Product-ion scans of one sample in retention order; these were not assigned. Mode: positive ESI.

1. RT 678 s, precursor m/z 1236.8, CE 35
	990.8: 12
	1048.6: 14
	1070.7: 8
	1104.5: 19
	1142.5: 100
	1159.9: 12
	1160.6: 24
	1161.7: 12
	1166.7: 18
	1216.8: 9

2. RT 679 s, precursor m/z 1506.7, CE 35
	1241.8: 16
	1298.2: 14
	1354.5: 14
	1391.8: 26
	1392.6: 21
	1410.6: 33
	1411.6: 23
	1412.6: 100
	1430.3: 26
	1449.0: 16

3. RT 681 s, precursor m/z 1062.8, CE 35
	855.1: 4
	872.9: 3
	874.4: 6
	875.0: 34
	893.0: 3
	930.7: 8
	967.9: 10
	968.8: 100
	986.3: 5
	987.1: 6

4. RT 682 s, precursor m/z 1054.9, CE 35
	794.9: 12
	812.6: 4
	866.9: 7
	884.9: 3
	889.0: 3
	960.8: 100
	978.8: 49

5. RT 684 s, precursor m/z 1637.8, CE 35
	1260.9: 5
	1376.4: 5
	1448.6: 50
	1449.3: 5
	1521.8: 7
	1522.9: 16
	1541.8: 5
	1542.7: 100
	1543.8: 38
	1560.7: 26

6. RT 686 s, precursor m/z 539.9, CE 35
	429.0: 2
	445.1: 2
	446.0: 12
	522.7: 100

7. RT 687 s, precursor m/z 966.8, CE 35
	740.9: 3
	778.8: 4
	834.9: 10
	852.8: 6
	854.9: 7
	872.8: 100
	890.7: 3
	930.7: 7
	948.6: 8

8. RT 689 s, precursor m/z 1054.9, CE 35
	794.8: 6
	812.7: 4
	866.9: 4
	884.7: 3
	888.8: 2
	940.7: 2
	960.1: 15
	960.9: 100
	978.3: 10
	978.9: 40

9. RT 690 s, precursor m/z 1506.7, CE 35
	1076.9: 17
	1246.6: 32
	1336.3: 20
	1340.7: 18
	1359.1: 31
	1391.8: 41
	1409.3: 16
	1411.8: 69
	1412.7: 100
	1430.9: 22

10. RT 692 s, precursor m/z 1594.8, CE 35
	1168.5: 10
	1240.6: 9
	1386.5: 18
	1406.0: 9
	1406.7: 25
	1425.9: 16
	1480.7: 38
	1499.6: 29
	1500.6: 100
	1518.4: 13

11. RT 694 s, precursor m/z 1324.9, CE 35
	970.9: 10
	1064.9: 12
	1136.8: 30
	1158.9: 5
	1210.9: 3
	1230.1: 18
	1230.8: 100
	1248.3: 12
	1249.0: 14
	1249.9: 5

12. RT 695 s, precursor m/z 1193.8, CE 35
	803.6: 27
	914.0: 31
	953.2: 22
	962.9: 20
	1005.8: 24
	1098.3: 55
	1099.2: 100
	1115.8: 19
	1155.7: 29
	1164.2: 25

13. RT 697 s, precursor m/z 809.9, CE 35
	791.9: 100
	792.8: 75
	809.9: 22

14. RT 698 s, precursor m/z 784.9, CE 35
	341.3: 20
	552.6: 16
	615.0: 13
	619.1: 10
	664.4: 16
	689.0: 37
	690.8: 100
	708.6: 66
	709.2: 45
	740.7: 29

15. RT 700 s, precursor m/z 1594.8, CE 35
	1240.5: 39
	1293.1: 15
	1332.7: 15
	1406.6: 29
	1424.7: 16
	1429.0: 17
	1480.8: 100
	1498.9: 35
	1500.1: 36
	1500.9: 53

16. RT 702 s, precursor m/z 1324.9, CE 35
	971.0: 7
	1064.6: 7
	1065.3: 4
	1136.7: 22
	1158.3: 4
	1210.8: 6
	1230.2: 7
	1230.9: 100
	1248.4: 14
	1249.1: 12

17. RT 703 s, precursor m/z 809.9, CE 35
	774.9: 3
	791.3: 13
	791.9: 100
	792.9: 69
	809.8: 20

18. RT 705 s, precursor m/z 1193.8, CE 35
	933.0: 14
	934.1: 10
	952.7: 21
	965.1: 10
	1076.9: 11
	1078.8: 36
	1098.9: 100
	1099.8: 50
	1117.7: 13
	1174.9: 45

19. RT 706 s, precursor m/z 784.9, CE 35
	561.5: 32
	577.2: 15
	647.0: 16
	671.0: 27
	688.6: 14
	690.8: 100
	708.8: 33
	736.8: 18
	740.4: 15
	767.0: 20

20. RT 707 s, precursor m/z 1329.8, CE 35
	882.9: 15
	1068.8: 16
	1100.8: 34
	1140.9: 22
	1142.5: 13
	1207.3: 16
	1214.8: 57
	1232.8: 23
	1234.3: 91
	1235.4: 100

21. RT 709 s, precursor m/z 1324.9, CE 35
	970.9: 4
	1064.9: 18
	1136.3: 5
	1137.0: 10
	1154.4: 4
	1158.9: 7
	1210.7: 5
	1230.8: 100
	1248.5: 28
	1249.4: 18

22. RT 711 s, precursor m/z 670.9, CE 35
	511.0: 20
	556.8: 27
	575.5: 6
	576.8: 100
	594.8: 36
	608.9: 19
	626.9: 36
	653.2: 14
	655.0: 10
	670.7: 6

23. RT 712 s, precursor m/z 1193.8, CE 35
	964.8: 26
	985.9: 25
	1026.8: 26
	1056.0: 17
	1057.0: 19
	1078.8: 58
	1098.7: 82
	1099.7: 100
	1110.6: 28
	1155.2: 33

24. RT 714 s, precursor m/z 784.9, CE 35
	357.9: 21
	502.9: 17
	618.3: 16
	689.1: 32
	689.9: 21
	690.8: 100
	708.8: 31
	740.9: 8
	758.7: 16
	767.0: 28

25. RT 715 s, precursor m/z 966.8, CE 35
	740.8: 6
	778.7: 22
	834.8: 12
	852.6: 5
	854.7: 8
	872.8: 100
	890.4: 9
	930.9: 5
	948.7: 11
	966.7: 4

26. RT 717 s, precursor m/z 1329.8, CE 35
	1100.6: 31
	1137.9: 9
	1141.1: 16
	1184.9: 9
	1197.5: 9
	1214.5: 35
	1215.4: 7
	1234.8: 100
	1235.7: 20
	1310.7: 16

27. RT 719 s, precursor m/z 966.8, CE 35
	706.4: 2
	742.7: 3
	778.9: 13
	834.6: 3
	836.8: 9
	855.0: 3
	872.8: 100
	890.7: 4
	930.9: 6
	948.7: 10

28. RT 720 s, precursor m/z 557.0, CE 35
	539.8: 100

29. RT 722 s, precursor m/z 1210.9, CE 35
	780.9: 6
	928.8: 3
	950.9: 11
	968.2: 7
	1022.7: 17
	1044.8: 6
	1078.2: 4
	1096.6: 8
	1116.8: 100
	1134.6: 18

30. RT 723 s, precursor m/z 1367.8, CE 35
	1012.9: 6
	1178.6: 33
	1197.2: 5
	1200.9: 5
	1214.8: 5
	1233.6: 5
	1252.7: 15
	1272.7: 100
	1273.9: 27
	1290.9: 14

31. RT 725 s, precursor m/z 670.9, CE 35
	510.6: 9
	540.0: 15
	574.5: 44
	576.9: 100
	595.3: 12
	645.1: 12
	652.9: 8
	654.2: 15
	655.2: 20
	670.8: 8

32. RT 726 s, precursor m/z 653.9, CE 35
	389.0: 5
	465.2: 14
	522.7: 16
	539.1: 29
	540.0: 100
	556.3: 5
	558.9: 38
	560.1: 17
	635.2: 5
	636.1: 14

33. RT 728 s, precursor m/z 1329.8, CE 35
	1100.7: 83
	1140.9: 29
	1214.8: 45
	1229.7: 16
	1233.0: 31
	1234.5: 100
	1235.4: 69
	1253.2: 23
	1254.8: 19
	1310.8: 29

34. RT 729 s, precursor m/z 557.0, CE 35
	539.8: 100

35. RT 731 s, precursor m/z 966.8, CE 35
	778.5: 6
	779.1: 12
	834.8: 4
	836.6: 7
	854.7: 6
	870.5: 3
	872.7: 100
	930.8: 8
	933.9: 3
	948.7: 11

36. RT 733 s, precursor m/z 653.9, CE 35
	395.2: 8
	523.0: 21
	539.1: 9
	539.9: 100
	558.9: 33
	560.5: 8
	576.3: 6
	577.9: 12
	595.2: 10
	635.2: 10

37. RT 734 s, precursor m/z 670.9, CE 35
	511.2: 9
	540.1: 10
	556.3: 18
	557.2: 21
	576.7: 100
	577.3: 12
	595.1: 9
	605.8: 8
	628.1: 13
	650.9: 14

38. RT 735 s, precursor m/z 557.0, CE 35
	539.9: 100

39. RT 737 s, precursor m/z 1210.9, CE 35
	856.9: 4
	928.8: 6
	946.9: 4
	950.2: 5
	951.1: 11
	1022.6: 12
	1040.8: 7
	1044.8: 3
	1116.8: 100
	1134.5: 17

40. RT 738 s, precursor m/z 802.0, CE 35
	615.4: 24
	635.8: 20
	687.2: 61
	705.1: 22
	707.0: 36
	707.9: 100
	743.5: 28
	782.5: 24
	783.2: 19
	784.1: 22

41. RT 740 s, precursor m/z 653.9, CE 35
	485.0: 15
	522.7: 39
	538.4: 22
	539.5: 100
	540.1: 88
	556.4: 18
	557.2: 18
	558.9: 48
	607.1: 21
	652.2: 25

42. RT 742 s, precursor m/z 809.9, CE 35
	716.9: 3
	774.9: 2
	791.9: 100
	792.8: 69
	793.9: 2
	809.7: 19

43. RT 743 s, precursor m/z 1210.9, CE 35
	894.4: 3
	950.9: 17
	996.9: 6
	1022.7: 14
	1040.6: 3
	1044.9: 13
	1116.7: 100
	1134.5: 20
	1135.5: 5
	1152.9: 3

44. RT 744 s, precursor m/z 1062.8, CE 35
	803.0: 3
	854.8: 3
	874.9: 27
	892.2: 4
	930.7: 5
	948.7: 6
	966.7: 3
	967.8: 7
	968.8: 100
	986.8: 4

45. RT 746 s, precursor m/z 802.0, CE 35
	634.0: 12
	686.7: 55
	687.3: 12
	688.0: 22
	706.9: 62
	707.8: 100
	724.8: 11
	726.0: 12
	782.8: 33
	784.0: 43

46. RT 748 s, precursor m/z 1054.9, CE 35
	794.9: 13
	812.6: 3
	866.9: 7
	884.9: 3
	940.9: 3
	958.8: 2
	960.3: 20
	960.9: 100
	977.8: 2
	978.9: 44

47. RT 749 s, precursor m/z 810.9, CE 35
	717.0: 5
	774.9: 3
	791.9: 100
	792.9: 67
	793.8: 2
	809.2: 4
	810.8: 11

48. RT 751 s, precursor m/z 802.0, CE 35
	540.1: 36
	687.2: 100
	688.1: 49
	705.2: 34
	707.5: 85
	708.2: 72
	725.5: 81
	783.1: 46
	783.9: 47
	784.7: 44

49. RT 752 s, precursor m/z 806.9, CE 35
	619.1: 12
	674.0: 23
	674.8: 33
	691.9: 15
	693.0: 41
	711.8: 35
	712.8: 95
	714.6: 11
	731.0: 19
	789.0: 100

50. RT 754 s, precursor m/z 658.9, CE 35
	451.1: 3
	471.0: 6
	544.9: 100
	562.4: 52
	563.1: 3
	565.0: 18
	582.6: 18
	640.8: 3
	642.2: 3
	658.5: 6

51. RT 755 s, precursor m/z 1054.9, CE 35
	794.9: 5
	812.9: 6
	866.1: 5
	867.0: 10
	884.7: 2
	889.0: 3
	960.3: 16
	960.9: 100
	978.9: 42

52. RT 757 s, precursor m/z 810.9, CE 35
	717.0: 5
	775.0: 3
	791.3: 8
	791.9: 100
	792.9: 76
	794.0: 2
	809.2: 4
	810.8: 14

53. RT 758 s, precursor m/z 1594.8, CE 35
	1091.0: 29
	1334.8: 14
	1405.6: 29
	1406.5: 83
	1407.1: 11
	1480.8: 32
	1500.3: 100
	1501.0: 55
	1517.9: 9
	1519.1: 45

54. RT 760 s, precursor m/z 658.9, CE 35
	471.1: 8
	544.4: 24
	545.1: 100
	562.2: 24
	562.8: 34
	564.2: 14
	564.9: 41
	582.0: 4
	582.6: 9
	640.8: 8

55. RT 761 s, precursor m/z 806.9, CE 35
	581.2: 8
	674.7: 40
	675.8: 10
	692.9: 37
	712.7: 100
	730.2: 10
	770.9: 11
	787.7: 12
	788.9: 77
	806.8: 20

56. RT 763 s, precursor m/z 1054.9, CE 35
	701.0: 3
	794.7: 7
	813.0: 3
	866.9: 14
	940.2: 3
	960.3: 13
	961.0: 100
	961.6: 3
	978.8: 29
	996.3: 4

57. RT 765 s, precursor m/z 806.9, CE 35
	674.9: 44
	692.1: 25
	692.9: 77
	712.1: 23
	712.9: 100
	730.0: 26
	730.6: 24
	788.4: 31
	789.0: 86
	807.1: 29

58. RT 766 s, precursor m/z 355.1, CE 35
	267.0: 100
	268.9: 2
	285.0: 18
	339.1: 5

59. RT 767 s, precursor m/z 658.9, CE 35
	470.8: 4
	544.8: 100
	561.5: 5
	562.5: 34
	564.9: 26
	576.1: 9
	581.9: 4
	582.8: 12
	640.3: 6
	641.1: 5

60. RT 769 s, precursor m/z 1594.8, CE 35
	999.0: 6
	1240.7: 9
	1334.6: 19
	1386.6: 21
	1406.8: 71
	1480.3: 38
	1499.8: 40
	1500.7: 100
	1518.6: 62
	1534.0: 12

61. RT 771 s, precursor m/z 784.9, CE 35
	339.6: 9
	599.1: 9
	671.1: 12
	674.9: 9
	690.1: 12
	691.0: 100
	708.3: 15
	708.9: 31
	766.9: 15
	776.1: 7

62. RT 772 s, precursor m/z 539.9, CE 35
	445.3: 2
	445.9: 12
	522.8: 100

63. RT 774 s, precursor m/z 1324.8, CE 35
	1042.0: 3
	1051.7: 6
	1116.5: 6
	1136.6: 17
	1210.7: 25
	1230.4: 42
	1231.0: 100
	1247.8: 14
	1248.7: 28
	1249.8: 5

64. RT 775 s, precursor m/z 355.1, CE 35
	267.0: 100
	285.0: 18
	339.1: 5

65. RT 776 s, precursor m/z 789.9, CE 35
	600.9: 31
	624.2: 33
	674.5: 20
	675.2: 58
	695.3: 34
	696.2: 35
	745.1: 19
	768.7: 20
	771.5: 100
	790.0: 28

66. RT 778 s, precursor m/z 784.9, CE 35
	596.6: 12
	648.2: 11
	648.9: 8
	669.9: 8
	670.9: 35
	689.0: 14
	690.0: 24
	690.8: 100
	709.3: 18
	766.6: 28

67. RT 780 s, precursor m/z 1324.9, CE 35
	1038.0: 9
	1136.9: 12
	1154.3: 7
	1155.9: 9
	1210.2: 7
	1210.9: 12
	1229.9: 32
	1230.7: 100
	1249.1: 9
	1250.2: 12

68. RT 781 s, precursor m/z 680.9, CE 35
	492.7: 7
	586.9: 100
	603.7: 2
	604.9: 20

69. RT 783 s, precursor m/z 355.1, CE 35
	267.0: 100
	269.1: 2
	284.8: 18
	339.1: 5

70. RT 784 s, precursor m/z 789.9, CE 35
	675.0: 64
	692.7: 27
	694.6: 55
	695.4: 100
	696.2: 37
	713.8: 19
	715.5: 16
	753.2: 16
	772.3: 21
	773.1: 28

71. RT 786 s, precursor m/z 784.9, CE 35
	488.2: 6
	563.3: 7
	670.1: 13
	671.0: 37
	689.0: 7
	690.8: 100
	694.8: 7
	708.6: 18
	766.9: 28
	784.9: 9

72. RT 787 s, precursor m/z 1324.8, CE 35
	1040.5: 5
	1064.8: 9
	1116.9: 6
	1123.7: 7
	1136.7: 23
	1209.7: 9
	1210.7: 15
	1229.6: 10
	1230.8: 100
	1248.3: 12

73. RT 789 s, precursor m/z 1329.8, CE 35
	1100.7: 52
	1140.7: 20
	1141.7: 43
	1214.6: 39
	1234.8: 100
	1235.7: 98
	1252.5: 13
	1254.3: 17
	1311.0: 33
	1312.5: 12

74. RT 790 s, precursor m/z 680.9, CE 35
	492.9: 11
	585.2: 3
	586.9: 100
	604.1: 7
	604.8: 17
	662.9: 2

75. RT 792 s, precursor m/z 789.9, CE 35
	675.3: 63
	676.1: 79
	694.8: 25
	696.0: 86
	733.5: 38
	749.0: 33
	770.8: 46
	771.8: 100
	772.9: 59
	776.9: 34

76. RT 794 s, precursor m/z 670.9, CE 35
	556.3: 27
	557.2: 12
	572.0: 9
	576.0: 13
	576.9: 100
	578.0: 7
	594.9: 27
	652.9: 45
	655.1: 7
	671.2: 10

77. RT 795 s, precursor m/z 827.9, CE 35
	698.0: 22
	714.9: 57
	732.8: 11
	734.2: 26
	735.0: 100
	752.5: 23
	808.9: 12
	809.8: 23
	810.8: 60
	811.9: 46

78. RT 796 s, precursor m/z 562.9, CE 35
	340.6: 3
	401.2: 3
	469.1: 4
	475.1: 6
	545.1: 100
	562.7: 14

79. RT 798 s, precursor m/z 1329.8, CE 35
	1100.8: 67
	1140.8: 20
	1169.8: 19
	1214.3: 19
	1214.9: 25
	1215.7: 32
	1232.7: 18
	1234.6: 62
	1235.6: 100
	1311.0: 20

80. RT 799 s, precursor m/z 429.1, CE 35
	293.2: 6
	315.1: 2
	318.9: 6
	334.9: 14
	341.1: 100
	353.0: 3
	358.1: 5
	358.9: 7

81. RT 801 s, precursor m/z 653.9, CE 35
	395.0: 17
	539.1: 39
	540.1: 21
	558.8: 100
	560.0: 56
	576.7: 28
	635.0: 34
	636.0: 26
	636.9: 24
	653.8: 17

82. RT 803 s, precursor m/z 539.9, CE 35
	429.0: 3
	445.2: 3
	445.9: 16
	522.2: 15
	522.9: 100
	539.8: 4

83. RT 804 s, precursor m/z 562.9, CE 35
	341.2: 3
	401.2: 3
	468.8: 8
	475.1: 9
	544.9: 100
	545.7: 3
	562.9: 14

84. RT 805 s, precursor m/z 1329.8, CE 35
	1100.4: 51
	1141.0: 35
	1214.8: 100
	1215.7: 42
	1232.5: 14
	1234.8: 92
	1235.8: 71
	1252.6: 16
	1291.5: 29
	1310.3: 30

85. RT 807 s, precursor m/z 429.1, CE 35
	293.1: 7
	315.1: 2
	319.0: 6
	334.9: 11
	341.0: 100
	358.6: 11

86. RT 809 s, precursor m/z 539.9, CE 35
	445.9: 15
	522.8: 100
	539.9: 6

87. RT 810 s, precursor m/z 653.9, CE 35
	539.0: 44
	539.8: 28
	558.9: 30
	559.9: 93
	576.9: 27
	578.0: 18
	635.1: 100
	636.0: 46
	636.7: 26
	653.7: 22

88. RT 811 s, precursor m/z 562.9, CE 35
	341.1: 3
	401.1: 4
	469.0: 7
	475.1: 9
	545.0: 100
	545.9: 3
	562.8: 12

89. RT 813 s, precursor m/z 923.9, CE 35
	808.7: 66
	809.7: 61
	826.7: 15
	829.0: 69
	829.9: 64
	844.0: 12
	846.7: 13
	847.8: 13
	899.3: 73
	905.6: 100

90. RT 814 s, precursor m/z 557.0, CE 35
	463.0: 3
	539.2: 27
	539.9: 100
	557.2: 3

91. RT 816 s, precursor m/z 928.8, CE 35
	740.7: 2
	814.1: 2
	814.8: 10
	833.7: 5
	834.8: 16
	852.3: 3
	910.8: 100
	911.9: 19
	928.6: 18

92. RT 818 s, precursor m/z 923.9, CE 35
	808.9: 100
	810.0: 90
	826.8: 19
	827.9: 19
	829.0: 77
	829.9: 83
	866.3: 21
	882.7: 17
	905.0: 28
	906.0: 48

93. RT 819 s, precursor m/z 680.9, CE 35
	431.1: 2
	493.0: 9
	566.4: 3
	586.4: 16
	587.0: 100
	604.0: 4
	604.8: 24
	661.8: 2
	663.0: 9

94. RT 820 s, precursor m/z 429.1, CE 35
	293.1: 6
	319.0: 5
	334.9: 9
	341.1: 100
	358.3: 9
	359.0: 5
	410.9: 2

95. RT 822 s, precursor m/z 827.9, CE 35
	713.8: 15
	714.9: 57
	732.9: 11
	734.3: 27
	735.0: 67
	752.8: 15
	791.9: 12
	809.6: 23
	810.9: 100
	811.9: 17

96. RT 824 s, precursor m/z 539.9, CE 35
	428.7: 3
	445.2: 3
	445.9: 14
	522.3: 30
	522.9: 100

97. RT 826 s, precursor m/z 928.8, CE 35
	796.0: 5
	813.9: 5
	814.9: 16
	832.9: 3
	834.0: 6
	834.9: 16
	910.1: 17
	910.9: 100
	912.0: 14
	928.6: 21

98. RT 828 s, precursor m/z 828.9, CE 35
	713.9: 32
	714.9: 41
	734.2: 21
	735.0: 100
	752.4: 18
	792.2: 21
	810.2: 38
	811.0: 75
	814.0: 25
	828.6: 26

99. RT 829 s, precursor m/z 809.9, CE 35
	623.0: 17
	696.9: 31
	714.9: 10
	716.1: 15
	717.0: 90
	734.5: 15
	791.8: 47
	792.7: 100
	793.7: 15
	809.8: 19

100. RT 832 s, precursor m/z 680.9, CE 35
	493.0: 4
	566.8: 4
	584.9: 3
	586.8: 100
	603.5: 4
	604.5: 19
	662.5: 9
	681.0: 2

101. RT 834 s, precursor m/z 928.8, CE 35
	796.1: 3
	814.0: 5
	814.9: 21
	832.9: 6
	833.9: 12
	834.9: 16
	852.7: 3
	910.8: 100
	912.0: 15
	928.6: 24

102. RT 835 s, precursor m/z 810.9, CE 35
	622.9: 6
	675.0: 10
	696.1: 14
	696.9: 35
	714.9: 8
	716.9: 100
	734.3: 13
	792.1: 89
	792.9: 81
	810.7: 14

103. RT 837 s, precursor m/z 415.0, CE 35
	327.0: 100
	344.3: 3
	344.9: 11
	397.0: 5
	399.1: 5

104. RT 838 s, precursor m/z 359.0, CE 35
	268.2: 8
	269.1: 14
	270.1: 25
	271.1: 8
	287.1: 3
	327.1: 11
	341.1: 100
	341.9: 3
	342.9: 4
	358.9: 9

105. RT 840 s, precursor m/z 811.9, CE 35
	697.1: 21
	697.9: 26
	716.3: 11
	717.0: 52
	717.9: 27
	789.3: 20
	792.3: 20
	793.0: 100
	793.9: 38
	796.8: 32

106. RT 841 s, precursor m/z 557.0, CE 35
	443.0: 9
	462.9: 12
	480.9: 3
	499.6: 8
	500.4: 4
	537.9: 13
	539.0: 44
	539.9: 100
	547.2: 8
	556.9: 11

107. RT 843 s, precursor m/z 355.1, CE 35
	267.0: 100
	284.9: 17
	339.0: 5

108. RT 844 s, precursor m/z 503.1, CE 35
	221.2: 9
	265.1: 6
	281.1: 100
	298.6: 5
	341.1: 11
	409.0: 11
	415.2: 29
	484.9: 24
	493.7: 14
	502.9: 9

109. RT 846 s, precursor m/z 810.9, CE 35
	696.3: 26
	697.0: 34
	715.0: 9
	716.2: 15
	717.0: 99
	734.3: 10
	792.1: 62
	792.9: 100
	795.4: 12
	810.5: 19

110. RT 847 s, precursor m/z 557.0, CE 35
	443.0: 10
	462.8: 14
	480.4: 4
	490.4: 4
	499.5: 8
	521.1: 5
	538.3: 19
	539.2: 73
	540.0: 100
	547.3: 6

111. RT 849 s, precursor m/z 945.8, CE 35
	831.0: 36
	831.8: 50
	849.3: 29
	851.1: 85
	851.8: 100
	869.5: 38
	887.9: 21
	926.9: 34
	927.8: 51
	928.4: 19

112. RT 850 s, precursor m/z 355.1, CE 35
	267.1: 100
	269.1: 2
	284.9: 17
	339.2: 4

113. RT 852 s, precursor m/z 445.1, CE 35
	331.1: 13
	341.0: 12
	350.9: 27
	387.6: 13
	426.3: 12
	427.0: 99
	429.0: 100
	435.5: 17
	436.4: 10
	445.1: 14

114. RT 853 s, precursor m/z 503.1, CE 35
	221.3: 17
	281.1: 100
	298.7: 17
	341.0: 17
	409.0: 22
	415.1: 29
	484.6: 29
	485.7: 15
	492.8: 32
	493.9: 27

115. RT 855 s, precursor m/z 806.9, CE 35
	692.2: 25
	692.9: 62
	711.9: 26
	712.9: 95
	749.4: 19
	777.6: 21
	788.2: 57
	789.0: 100
	789.9: 38
	791.9: 30

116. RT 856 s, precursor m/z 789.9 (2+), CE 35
	674.8: 63
	675.8: 64
	695.0: 43
	695.8: 40
	771.4: 62
	772.0: 100
	772.8: 39
	773.8: 46
	775.0: 57
	776.4: 70

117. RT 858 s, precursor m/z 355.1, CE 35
	267.1: 100
	285.0: 18
	339.1: 4

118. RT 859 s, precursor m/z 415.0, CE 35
	327.0: 100
	344.9: 10
	397.0: 6
	399.2: 3

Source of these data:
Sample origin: Homo sapiens
MS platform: Thermo LTQ XL
Study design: In-gel proteomic characterization of pooled exercise-induced sweat to deepen coverage of the sweat protein content. Pooled sweat was separated on two SDS-PAGE gels with different loading (peptide-based vs protein-based), and gel slices were analysed.
Treatment: exercise on treadmill
Method: gel loaded with 2ug_Protein
Fraction: gel slice L
Material: sweat
Run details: chromatography: Reversed phase; Easy-Spray PepMap 50µm x 150µm, 100Å, 2µm
Study: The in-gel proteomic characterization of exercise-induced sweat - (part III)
